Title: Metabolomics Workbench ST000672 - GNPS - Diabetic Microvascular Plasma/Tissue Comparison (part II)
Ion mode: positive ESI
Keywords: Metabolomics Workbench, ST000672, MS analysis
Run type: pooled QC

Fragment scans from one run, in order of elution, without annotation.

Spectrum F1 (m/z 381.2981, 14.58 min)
88.1130, int 0.09
102.1292, int 0.12
103.1312, int 0.06
218.9478, int 0.02
260.9567, int 0.14
279.0874, int 0.02
280.0978, int 0.11
294.1837, int 0.03
320.9470, int 0.10
321.0087, int 0.05
321.0432, int 0.03
321.1020, int 0.03
321.1595, int 0.02
381.2978, int 1.00

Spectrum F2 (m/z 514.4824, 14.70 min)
88.1133, int 1.00
89.0609, int 0.05
102.1316, int 0.06
132.1392, int 0.05
286.1952, int 0.05
301.1430, int 0.07
328.2077, int 0.05
333.1343, int 0.05
413.2621, int 0.72
429.2497, int 0.11
454.1624, int 0.06
497.3611, int 0.08
497.3881, int 0.06
514.4816, int 0.87

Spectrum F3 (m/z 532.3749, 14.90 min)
55.0213, int 0.03
115.0213, int 0.03
143.0164, int 0.23
329.2139, int 0.31
403.2333, int 0.05
515.3593, int 0.14
515.4115, int 1.00
532.3822, int 0.47

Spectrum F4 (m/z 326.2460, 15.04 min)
59.0537, int 0.06
88.1135, int 1.00
89.1182, int 0.04
102.1273, int 0.04
107.9663, int 0.10
117.0896, int 0.04
165.0029, int 0.03
181.0154, int 0.06
239.1541, int 0.05
265.9552, int 0.15
265.9985, int 0.05
284.1909, int 0.04
309.2260, int 0.27
326.2448, int 0.91

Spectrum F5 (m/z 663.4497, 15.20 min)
88.1138, int 0.01
102.1285, int 0.02
327.0746, int 0.01
383.1410, int 0.03
439.1997, int 0.08
495.2651, int 0.27
525.8910, int 0.01
551.3246, int 0.22
562.3964, int 0.08
576.4164, int 0.11
607.3858, int 0.29
663.4484, int 1.00

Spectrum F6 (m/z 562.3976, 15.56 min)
88.1140, int 0.23
102.1308, int 0.01
172.0910, int 0.01
359.1809, int 0.03
413.2718, int 0.02
440.9137, int 0.01
441.9421, int 0.02
502.1256, int 0.02
504.1940, int 0.05
527.9081, int 0.03
545.1321, int 0.02
545.1794, int 0.01
545.2561, int 0.01
562.4009, int 1.00

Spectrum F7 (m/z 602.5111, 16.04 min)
88.1136, int 0.35
212.1175, int 0.09
384.3235, int 0.01
385.3307, int 0.01
413.2705, int 0.02
414.2682, int 0.02
416.2596, int 0.02
507.1564, int 0.02
525.2163, int 0.02
525.9002, int 0.01
542.2806, int 0.01
542.9218, int 0.01
602.5042, int 1.00

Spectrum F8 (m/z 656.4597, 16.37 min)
281.0191, int 0.25
309.0461, int 0.69
325.0373, int 0.18
337.0729, int 0.10
411.3445, int 0.29
439.3745, int 1.00
495.4293, int 0.22
549.2817, int 0.35
549.3121, int 0.10
579.3425, int 0.31
591.3704, int 0.82
621.4201, int 0.26
639.4280, int 0.19
639.5548, int 0.13

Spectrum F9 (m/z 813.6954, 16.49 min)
124.9995, int 0.03
184.0735, int 1.00
185.0786, int 0.07

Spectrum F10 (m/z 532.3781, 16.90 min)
55.0206, int 0.02
115.0221, int 0.03
143.0157, int 0.24
161.0248, int 0.03
277.2158, int 0.04
329.2149, int 0.29
347.2244, int 0.02
403.2306, int 0.04
515.3571, int 0.12
515.4122, int 1.00
532.3820, int 0.54

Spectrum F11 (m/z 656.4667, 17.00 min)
281.0149, int 0.20
309.0460, int 0.55
337.0793, int 0.16
383.3155, int 0.20
411.3441, int 0.09
439.3749, int 1.00
467.4084, int 0.19
495.4547, int 0.10
549.2910, int 0.20
591.3770, int 0.68
596.1755, int 0.12
603.4258, int 0.11
621.4149, int 0.41
639.4233, int 0.24

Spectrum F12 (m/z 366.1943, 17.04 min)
88.1136, int 0.45
201.0463, int 0.13
279.0931, int 1.00
366.1993, int 0.30

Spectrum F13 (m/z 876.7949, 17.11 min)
575.5011, int 0.03
576.5037, int 0.03
577.5143, int 0.57
578.5222, int 0.02
579.5275, int 0.06
602.5200, int 0.03
603.5313, int 0.33
859.7762, int 0.02
876.7957, int 1.00

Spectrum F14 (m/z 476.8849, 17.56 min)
59.0628, int 0.50
88.1146, int 0.31
416.8447, int 1.00
416.9809, int 1.00
417.0032, int 0.33

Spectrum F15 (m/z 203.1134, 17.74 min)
82.9997, int 1.00
101.0094, int 0.85
101.9510, int 0.18
102.1276, int 0.06
102.9577, int 0.04
120.9654, int 0.06
142.9788, int 0.06
143.0186, int 0.17
143.0316, int 0.05
143.0557, int 0.95
161.9671, int 0.07
162.0051, int 0.05
186.1237, int 0.04
203.1156, int 0.43

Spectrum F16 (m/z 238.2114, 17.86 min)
84.0807, int 0.02
88.1134, int 1.00
89.1163, int 0.03
136.9210, int 0.02
196.1093, int 0.02
196.1441, int 0.03
221.1534, int 0.04
238.2121, int 0.23

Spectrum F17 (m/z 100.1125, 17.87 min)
53.0433, int 0.04
55.0579, int 1.00
83.0879, int 0.82
100.1146, int 0.79

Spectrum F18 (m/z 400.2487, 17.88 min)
73.0320, int 0.03
88.0749, int 0.03
88.1142, int 1.00
121.0654, int 0.02
165.0858, int 0.04
271.1511, int 0.12
313.1873, int 0.04
339.9678, int 0.15
383.2790, int 0.11

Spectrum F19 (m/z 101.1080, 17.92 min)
54.0433, int 0.01
55.0579, int 0.05
56.0605, int 0.08
59.0636, int 0.29
83.0012, int 0.02
84.0908, int 0.12
101.1091, int 1.00

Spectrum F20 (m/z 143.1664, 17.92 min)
59.0631, int 1.00
84.0825, int 0.40
101.1081, int 0.87
102.0924, int 0.09

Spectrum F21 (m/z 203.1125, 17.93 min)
82.9989, int 0.88
101.0095, int 0.83
101.9504, int 0.04
111.0048, int 0.04
143.0205, int 0.16
143.0543, int 1.00
144.0553, int 0.03
161.0643, int 0.05
161.0965, int 0.07
168.1059, int 0.04

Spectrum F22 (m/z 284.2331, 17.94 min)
84.0854, int 0.15
88.1138, int 1.00
157.0984, int 0.15
159.1474, int 0.15
164.0021, int 0.12
201.1637, int 0.21
225.0156, int 0.13
225.1212, int 0.13
239.1469, int 0.68
242.1461, int 0.23
266.1845, int 0.21
267.1464, int 0.72
267.1954, int 0.30
284.2338, int 0.94

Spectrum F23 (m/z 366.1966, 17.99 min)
84.0799, int 0.03
88.1131, int 0.25
201.0445, int 0.08
218.0179, int 0.03
223.1000, int 0.10
254.9049, int 0.07
265.1465, int 0.04
279.0935, int 1.00
296.9145, int 0.09
305.9492, int 0.05
306.1400, int 0.08
324.1934, int 0.05
331.9532, int 0.05
348.9790, int 0.03

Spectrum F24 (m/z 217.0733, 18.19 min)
54.9866, int 0.05
97.9907, int 0.03
98.9769, int 1.00
99.0070, int 0.02
115.9665, int 0.03
155.0679, int 0.02
157.0189, int 0.53
158.9996, int 0.05
173.0795, int 0.07
175.9834, int 0.10
214.9738, int 0.02

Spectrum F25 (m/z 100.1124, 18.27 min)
53.0422, int 0.05
55.0576, int 1.00
83.0872, int 0.90
100.1138, int 0.89

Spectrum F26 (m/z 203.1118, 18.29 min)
82.9995, int 1.00
83.9984, int 0.04
84.9986, int 0.03
101.0086, int 0.76
101.9493, int 0.06
102.9669, int 0.03
143.0180, int 0.18
143.0284, int 0.02
143.0337, int 0.06
143.0551, int 0.86
161.0619, int 0.08
203.1114, int 0.44

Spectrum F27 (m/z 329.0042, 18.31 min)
88.1132, int 0.04
98.9850, int 1.00
102.1284, int 0.04
162.9264, int 0.06
165.0392, int 0.04
174.9920, int 0.49
176.9880, int 0.16
247.0043, int 0.04
250.9921, int 0.04
251.0056, int 0.11
252.9946, int 0.28
284.1799, int 0.09
310.9175, int 0.09
329.0024, int 0.85

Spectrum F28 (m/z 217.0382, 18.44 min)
54.9879, int 0.06
98.9760, int 1.00
114.9166, int 0.05
157.0163, int 0.51
158.0104, int 0.09
158.9984, int 0.02
173.0782, int 0.02
175.9862, int 0.03

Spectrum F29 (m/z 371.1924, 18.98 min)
59.0630, int 1.00
88.1143, int 0.20
100.1143, int 0.07
102.1292, int 0.05
111.0426, int 0.03
129.0549, int 0.19
147.0641, int 0.07
250.9678, int 0.06
267.0117, int 0.09
274.8768, int 0.07
292.8816, int 0.09
310.8802, int 0.06
310.8959, int 0.11
354.2027, int 0.05
